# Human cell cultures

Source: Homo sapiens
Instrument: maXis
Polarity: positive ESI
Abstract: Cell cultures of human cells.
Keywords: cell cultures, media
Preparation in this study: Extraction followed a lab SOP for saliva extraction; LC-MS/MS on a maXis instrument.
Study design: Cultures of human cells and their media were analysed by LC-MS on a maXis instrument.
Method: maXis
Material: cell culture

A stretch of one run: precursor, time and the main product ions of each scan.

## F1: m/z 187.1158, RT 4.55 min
105.038 = 100
106.826 = 7
142.997 = 39

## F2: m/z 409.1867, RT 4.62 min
132.104 = 55
160.044 = 92
176.078 = 18
202.033 = 18
217.062 = 26
300.077 = 13
336.120 = 17
377.900 = 12
388.991 = 13
409.182 = 100

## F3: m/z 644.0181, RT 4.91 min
195.956 = 27
299.009 = 37
346.945 = 20
401.693 = 21
426.889 = 23
477.432 = 30
498.270 = 19
544.240 = 18
551.715 = 26
644.009 = 100

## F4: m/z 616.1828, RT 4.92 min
102.059 = 6
469.114 = 7
483.128 = 9
488.930 = 5
498.149 = 23
499.151 = 9
557.166 = 42
558.162 = 16
614.167 = 6
616.178 = 100

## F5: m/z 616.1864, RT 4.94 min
483.112 = 12
496.152 = 9
497.145 = 32
498.146 = 60
499.153 = 28
543.155 = 8
557.163 = 100
558.170 = 24
559.167 = 9
614.192 = 19

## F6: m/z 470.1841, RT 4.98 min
187.808 = 16
224.011 = 21
241.232 = 18
295.778 = 16
360.998 = 13
381.143 = 17
382.141 = 35
414.258 = 16
425.151 = 15
470.191 = 100

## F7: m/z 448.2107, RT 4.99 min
147.081 = 47
148.086 = 11
283.046 = 10
359.163 = 6
403.145 = 100
404.151 = 18
404.252 = 4
405.138 = 5
406.032 = 4
429.294 = 4

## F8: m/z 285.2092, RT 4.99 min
128.975 = 19
137.105 = 28
199.849 = 15
220.913 = 15
233.910 = 12
243.888 = 20
261.906 = 28
262.895 = 12
263.906 = 19
285.210 = 100

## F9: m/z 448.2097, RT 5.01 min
102.090 = 35
119.088 = 30
147.081 = 100
175.026 = 28
275.057 = 26
353.709 = 31
359.156 = 36
368.222 = 25
403.140 = 93
435.535 = 31

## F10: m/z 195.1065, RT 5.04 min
96.059 = 41
153.937 = 31
167.074 = 100
171.949 = 13
175.939 = 22

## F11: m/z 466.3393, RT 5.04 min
166.065 = 88
167.861 = 81
184.070 = 89
217.067 = 68
223.108 = 100
283.082 = 65
341.722 = 81
380.944 = 66
405.495 = 84
419.177 = 71

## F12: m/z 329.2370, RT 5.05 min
121.103 = 63
130.124 = 81
219.883 = 100
230.876 = 56
231.134 = 56
312.981 = 40

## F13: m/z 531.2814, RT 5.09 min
101.063 = 9
118.086 = 23
119.086 = 100
133.065 = 44
176.021 = 11
235.959 = 9
263.129 = 17
397.204 = 17
508.368 = 14
531.275 = 28

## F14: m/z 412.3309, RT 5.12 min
119.088 = 100
133.079 = 25
253.031 = 11
272.794 = 14
387.001 = 28
395.288 = 22
412.333 = 16

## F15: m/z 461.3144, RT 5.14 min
130.968 = 15
209.010 = 12
254.801 = 9
303.233 = 9
305.996 = 10
408.882 = 9
418.159 = 14
424.848 = 10
461.310 = 100

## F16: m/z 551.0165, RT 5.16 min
207.140 = 11
332.734 = 12
350.705 = 14
350.839 = 8
373.033 = 10
385.477 = 15
431.934 = 10
536.973 = 14
537.525 = 14
549.364 = 100

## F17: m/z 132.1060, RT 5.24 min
83.997 = 48
86.095 = 100
100.020 = 40
101.015 = 46
110.019 = 41
111.019 = 46
115.970 = 39
118.883 = 18
132.104 = 74

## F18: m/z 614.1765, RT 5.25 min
217.106 = 100
368.214 = 86
374.086 = 85
484.144 = 80
498.139 = 85
501.206 = 82
525.822 = 85
526.141 = 84
540.168 = 94
572.143 = 80

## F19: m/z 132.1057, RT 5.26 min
86.103 = 74
100.019 = 74
112.017 = 62
115.965 = 49
132.103 = 100

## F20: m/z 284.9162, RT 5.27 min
99.048 = 51
105.038 = 45
149.006 = 44
179.089 = 55
192.103 = 46
202.863 = 63
235.891 = 52
238.887 = 100
241.128 = 61
251.907 = 46

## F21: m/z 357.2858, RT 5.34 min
105.072 = 60
109.104 = 60
133.105 = 64
161.134 = 100
189.162 = 54
202.111 = 66
235.183 = 61
301.214 = 70
317.801 = 50
339.268 = 50

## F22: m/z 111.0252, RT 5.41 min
78.411 = 4
81.526 = 16
88.026 = 20
99.513 = 67
100.514 = 11
106.020 = 22
108.520 = 100
109.516 = 49

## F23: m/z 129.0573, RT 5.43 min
111.046 = 100
112.047 = 12
129.057 = 17

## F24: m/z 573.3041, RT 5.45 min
185.014 = 31
217.993 = 17
269.033 = 21
331.036 = 24
333.113 = 24
342.866 = 17
461.174 = 42
508.612 = 24
531.023 = 20
573.299 = 100

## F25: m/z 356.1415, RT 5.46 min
175.013 = 35
203.054 = 68
220.006 = 38
221.023 = 33
243.051 = 43
333.183 = 31
351.133 = 100
352.826 = 36
353.160 = 41
356.139 = 55

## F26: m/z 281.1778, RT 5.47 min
83.085 = 12
117.959 = 10
196.061 = 9
198.008 = 10
233.930 = 11
239.872 = 8
241.884 = 9
261.892 = 11
266.152 = 5
281.176 = 100

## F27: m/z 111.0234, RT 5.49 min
87.004 = 43
92.013 = 17
95.889 = 46
97.011 = 29
99.015 = 71
100.017 = 100
106.012 = 30
109.024 = 39

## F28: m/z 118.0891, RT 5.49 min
94.947 = 16
99.513 = 19
106.525 = 20
118.087 = 100

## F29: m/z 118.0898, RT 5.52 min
106.016 = 29
118.087 = 100

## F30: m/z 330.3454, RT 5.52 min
102.090 = 80
183.175 = 99
185.013 = 22
220.880 = 70
246.984 = 85
247.016 = 100
255.065 = 56
311.289 = 57
312.325 = 99
313.329 = 60

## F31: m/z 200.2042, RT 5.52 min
141.936 = 15
143.102 = 19
182.968 = 16
200.201 = 100

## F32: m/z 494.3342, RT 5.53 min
104.112 = 14
113.099 = 9
115.940 = 7
184.075 = 100
229.909 = 7
341.677 = 8
385.934 = 8
451.041 = 11
476.055 = 8
476.306 = 10

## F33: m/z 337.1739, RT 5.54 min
95.966 = 31
109.101 = 40
201.042 = 100
219.054 = 64
269.902 = 22
274.112 = 30
280.047 = 41
284.775 = 40
294.121 = 49
295.129 = 31

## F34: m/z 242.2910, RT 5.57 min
96.079 = 100
151.895 = 26

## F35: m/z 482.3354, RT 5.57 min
104.104 = 7
124.999 = 19
184.072 = 100
269.105 = 7
277.214 = 8
301.871 = 8
427.705 = 8
432.796 = 7
434.233 = 12
466.293 = 25

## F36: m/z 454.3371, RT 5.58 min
104.106 = 25
184.066 = 29
184.084 = 21
237.032 = 12
271.068 = 12
327.840 = 11
401.182 = 11
416.221 = 17
452.319 = 25
454.332 = 100

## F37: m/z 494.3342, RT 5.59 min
104.110 = 98
106.105 = 20
184.075 = 100
185.064 = 21
246.115 = 18
251.238 = 20
310.130 = 24
362.051 = 17
378.036 = 17
419.763 = 16

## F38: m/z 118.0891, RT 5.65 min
99.512 = 28
110.521 = 57
118.085 = 100

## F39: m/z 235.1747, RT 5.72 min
169.041 = 37
179.838 = 7
194.966 = 34
210.917 = 28
216.235 = 21
235.173 = 100

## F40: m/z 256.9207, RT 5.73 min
171.177 = 27
215.884 = 25
217.867 = 11
219.211 = 16
233.900 = 100
235.908 = 49
238.227 = 28
239.241 = 19
251.916 = 44
253.910 = 16

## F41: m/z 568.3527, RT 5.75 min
104.110 = 31
166.063 = 13
184.075 = 100
259.855 = 12
308.788 = 13
406.929 = 14
465.032 = 12
527.677 = 12
535.808 = 12
566.377 = 27

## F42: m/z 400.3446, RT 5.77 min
85.031 = 33
268.922 = 13
307.978 = 16
348.982 = 14
362.005 = 13
367.004 = 13
378.000 = 15
378.996 = 16
391.016 = 15
400.343 = 100

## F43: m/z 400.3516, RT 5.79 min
117.960 = 26
147.076 = 25
163.147 = 32
180.955 = 27
257.243 = 28
302.121 = 29
341.266 = 33
350.021 = 27
369.000 = 31
400.346 = 100

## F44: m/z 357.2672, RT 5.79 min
119.090 = 61
173.990 = 47
293.805 = 59
302.204 = 66
328.821 = 69
338.278 = 73
338.824 = 39
339.289 = 69
341.266 = 100
355.276 = 36

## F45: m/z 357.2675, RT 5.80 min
115.968 = 12
156.984 = 31
276.815 = 9
281.773 = 16
333.831 = 18
334.865 = 15
351.833 = 28
357.271 = 100

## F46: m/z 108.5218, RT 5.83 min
86.508 = 39
87.006 = 37
99.512 = 100
100.508 = 75
103.928 = 5
108.519 = 72

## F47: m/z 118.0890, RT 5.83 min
115.527 = 16
118.087 = 100

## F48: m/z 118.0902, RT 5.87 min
118.089 = 100
118.125 = 34
118.163 = 5

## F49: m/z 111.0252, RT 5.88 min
98.967 = 100
99.014 = 64
100.111 = 14

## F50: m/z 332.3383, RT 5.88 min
123.123 = 50
165.083 = 58
237.890 = 42
240.269 = 100
275.002 = 38
279.226 = 37
285.109 = 38
293.032 = 37
297.801 = 69

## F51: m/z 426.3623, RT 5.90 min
153.083 = 10
167.150 = 11
239.237 = 12
255.191 = 10
313.283 = 11
357.052 = 11
361.831 = 11
365.182 = 12
367.277 = 15
426.360 = 100

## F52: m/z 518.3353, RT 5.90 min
146.982 = 56
210.920 = 60
250.775 = 55
258.112 = 48
313.272 = 91
339.956 = 97
358.723 = 55
372.840 = 54
437.989 = 88
459.248 = 100

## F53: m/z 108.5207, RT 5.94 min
88.023 = 5
90.506 = 30
97.521 = 27
98.016 = 50
99.514 = 100
99.533 = 78
101.448 = 14
101.949 = 10
108.523 = 19

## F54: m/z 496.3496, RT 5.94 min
183.875 = 8
184.072 = 100
202.107 = 8
254.822 = 8
313.283 = 6
325.195 = 7
411.727 = 6
449.112 = 5
477.203 = 7
479.231 = 8

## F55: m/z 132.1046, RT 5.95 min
86.102 = 60
88.025 = 20
100.964 = 12
109.150 = 3
111.022 = 32
113.958 = 13
114.955 = 9
115.978 = 12
132.103 = 100

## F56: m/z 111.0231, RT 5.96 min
79.002 = 69
87.015 = 44
88.005 = 100
97.027 = 100
98.962 = 68
99.019 = 67
100.013 = 81
100.864 = 18
106.017 = 78
109.123 = 17

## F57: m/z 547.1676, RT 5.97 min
184.046 = 47
184.075 = 100
185.092 = 52
228.078 = 50
274.088 = 47
318.928 = 45
451.156 = 70
480.152 = 55
526.497 = 48
536.999 = 53

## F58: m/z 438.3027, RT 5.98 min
97.104 = 10
133.093 = 13
142.028 = 14
266.285 = 45
267.288 = 25
288.099 = 12
365.112 = 10
389.749 = 12
420.286 = 17
438.297 = 100

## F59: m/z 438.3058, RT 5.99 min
192.922 = 20
266.284 = 100
267.286 = 33
304.232 = 20
368.953 = 20
379.211 = 22
382.159 = 29
383.266 = 17
415.123 = 19
430.659 = 14

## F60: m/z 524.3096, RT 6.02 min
104.111 = 43
184.076 = 100
224.002 = 45
240.108 = 31
313.277 = 52
376.921 = 30
478.325 = 67
496.232 = 68
496.346 = 64
522.353 = 55

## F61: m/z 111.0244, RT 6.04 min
102.851 = 49
109.018 = 100

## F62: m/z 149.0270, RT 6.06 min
121.269 = 1
131.965 = 14
149.024 = 100

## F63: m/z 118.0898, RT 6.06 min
117.957 = 23
118.089 = 100

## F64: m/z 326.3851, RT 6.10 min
118.973 = 46
125.093 = 47
205.076 = 60
217.136 = 44
261.893 = 80
263.890 = 81
269.085 = 56
279.913 = 100
284.910 = 61
286.914 = 45

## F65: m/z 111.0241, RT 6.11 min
87.005 = 44
88.024 = 31
92.946 = 20
97.010 = 34
98.010 = 51
98.965 = 31
100.016 = 100
107.010 = 62
109.018 = 23
111.025 = 28

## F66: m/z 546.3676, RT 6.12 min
104.109 = 37
146.984 = 27
184.070 = 100
230.838 = 31
339.284 = 31
364.702 = 42
486.660 = 34
510.657 = 32
527.789 = 28
543.711 = 27

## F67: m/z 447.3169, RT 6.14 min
112.955 = 36
115.074 = 49
118.088 = 36
166.820 = 28
273.228 = 37
287.031 = 29
318.809 = 34
346.734 = 37
382.784 = 33
447.310 = 100

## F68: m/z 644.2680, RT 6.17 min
119.087 = 41
174.901 = 39
184.071 = 33
226.027 = 47
240.026 = 32
305.987 = 100
376.214 = 33
537.124 = 33
544.353 = 37
569.170 = 45

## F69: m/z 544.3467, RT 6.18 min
146.983 = 20
149.137 = 18
184.078 = 20
259.789 = 23
341.339 = 23
485.258 = 96
486.259 = 29
541.419 = 41
542.418 = 26
544.348 = 100

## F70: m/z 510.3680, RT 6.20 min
86.098 = 8
104.112 = 9
139.890 = 9
184.074 = 100
214.949 = 9
302.135 = 9
333.918 = 11
339.720 = 10
370.420 = 11
508.238 = 11

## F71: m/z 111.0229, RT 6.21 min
79.020 = 100
100.015 = 18
106.015 = 91
107.014 = 66
109.021 = 79
111.023 = 56

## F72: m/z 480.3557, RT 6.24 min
104.110 = 100
125.005 = 28
166.063 = 16
181.018 = 12
184.077 = 43
240.100 = 27
241.095 = 16
362.928 = 9
381.817 = 8
478.366 = 9

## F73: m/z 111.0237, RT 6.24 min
79.022 = 100
89.005 = 85
97.970 = 50
98.010 = 85
98.959 = 58

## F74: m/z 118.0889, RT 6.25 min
117.074 = 30
117.961 = 21
118.043 = 21
118.087 = 100

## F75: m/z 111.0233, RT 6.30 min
88.025 = 75
91.009 = 92
98.009 = 100
100.017 = 45
101.896 = 24
107.011 = 78

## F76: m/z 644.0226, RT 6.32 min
175.033 = 78
307.146 = 72
326.018 = 94
365.147 = 68
383.844 = 100
441.961 = 78
524.681 = 99
563.043 = 93
587.970 = 69
590.423 = 93

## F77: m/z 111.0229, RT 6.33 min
88.005 = 83
93.999 = 62
97.006 = 100
100.009 = 68

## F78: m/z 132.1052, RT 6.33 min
86.099 = 81
111.022 = 43
114.955 = 15
115.961 = 17
132.103 = 100

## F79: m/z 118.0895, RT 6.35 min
91.305 = 5
118.088 = 100

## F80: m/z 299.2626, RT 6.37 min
111.117 = 12
127.039 = 21
149.135 = 22
153.165 = 14
163.137 = 19
181.165 = 15
217.898 = 17
239.891 = 13
263.235 = 16
299.259 = 100

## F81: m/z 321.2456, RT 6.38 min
187.936 = 97
210.130 = 92
240.876 = 57
319.187 = 100

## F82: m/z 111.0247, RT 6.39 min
87.056 = 25
99.511 = 53
100.514 = 40
102.959 = 4
108.517 = 100
108.593 = 5
109.518 = 65

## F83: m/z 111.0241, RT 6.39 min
97.014 = 30
97.032 = 36
99.129 = 7
99.915 = 4
100.013 = 100
100.997 = 6
109.019 = 35

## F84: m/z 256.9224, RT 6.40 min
111.083 = 48
115.964 = 43
210.879 = 50
215.888 = 50
230.123 = 38
231.853 = 38
233.897 = 78
235.886 = 30
239.137 = 33
251.909 = 100

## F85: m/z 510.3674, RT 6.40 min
103.909 = 8
104.110 = 22
166.069 = 9
184.072 = 61
224.068 = 9
406.748 = 10
434.485 = 11
495.409 = 9
507.344 = 7
508.375 = 100

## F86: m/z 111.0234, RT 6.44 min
79.018 = 52
87.006 = 48
88.029 = 55
91.040 = 11
92.949 = 35
97.013 = 100
98.967 = 66
100.016 = 75
100.053 = 13
102.046 = 14

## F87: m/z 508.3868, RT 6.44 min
86.101 = 16
104.108 = 29
178.004 = 17
184.077 = 39
196.937 = 17
279.138 = 16
302.201 = 16
445.887 = 18
506.353 = 27
508.385 = 100

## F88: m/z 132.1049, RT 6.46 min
87.006 = 5
100.957 = 15
101.010 = 22
111.018 = 27
112.022 = 21
112.969 = 14
114.956 = 11
120.971 = 11
121.021 = 7
132.105 = 100

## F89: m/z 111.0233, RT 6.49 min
79.001 = 73
97.011 = 100
97.065 = 27
98.005 = 25
100.014 = 55
109.023 = 66

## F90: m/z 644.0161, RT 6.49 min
202.141 = 27
211.071 = 40
217.959 = 26
261.141 = 27
271.230 = 19
452.690 = 22
474.851 = 40
577.772 = 24
621.224 = 29
644.012 = 100

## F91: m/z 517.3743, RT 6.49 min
156.041 = 17
175.032 = 24
184.952 = 17
331.721 = 17
333.068 = 20
369.382 = 19
382.742 = 16
434.357 = 18
459.317 = 16
517.372 = 100

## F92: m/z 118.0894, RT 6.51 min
114.960 = 10
118.088 = 100

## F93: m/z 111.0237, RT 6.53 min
88.006 = 100
88.024 = 54
98.008 = 44
101.061 = 21
106.012 = 10
108.872 = 7
109.058 = 8

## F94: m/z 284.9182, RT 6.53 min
148.011 = 23
202.859 = 19
210.197 = 27
222.861 = 34
256.899 = 20
261.891 = 100
267.266 = 16
280.901 = 20
283.205 = 14
283.261 = 21

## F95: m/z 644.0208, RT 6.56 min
315.282 = 100
323.268 = 42
351.711 = 72
367.667 = 90
411.137 = 47
553.715 = 57
587.026 = 43
604.099 = 37
604.739 = 54
626.578 = 53

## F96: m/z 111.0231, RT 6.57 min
84.992 = 17
90.507 = 100
98.513 = 20
99.512 = 90
100.511 = 24
102.952 = 10
108.518 = 50
108.601 = 4

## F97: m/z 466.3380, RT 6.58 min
95.085 = 11
102.092 = 16
142.032 = 12
228.894 = 13
294.308 = 19
306.774 = 11
313.340 = 12
397.303 = 11
464.262 = 15
466.331 = 100

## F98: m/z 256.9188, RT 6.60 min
107.088 = 25
115.966 = 42
135.094 = 29
192.875 = 28
211.123 = 27
233.901 = 100
233.939 = 21
234.905 = 32
235.886 = 38
248.899 = 17

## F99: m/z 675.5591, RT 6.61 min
184.073 = 100
185.082 = 10
369.263 = 8
375.672 = 10
400.352 = 8
491.747 = 7
539.866 = 8
553.609 = 8
628.552 = 8
650.129 = 15

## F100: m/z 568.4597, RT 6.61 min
104.108 = 65
112.022 = 50
184.069 = 39
201.092 = 28
209.949 = 28
311.294 = 42
368.357 = 100
369.353 = 85
546.607 = 30
566.438 = 30
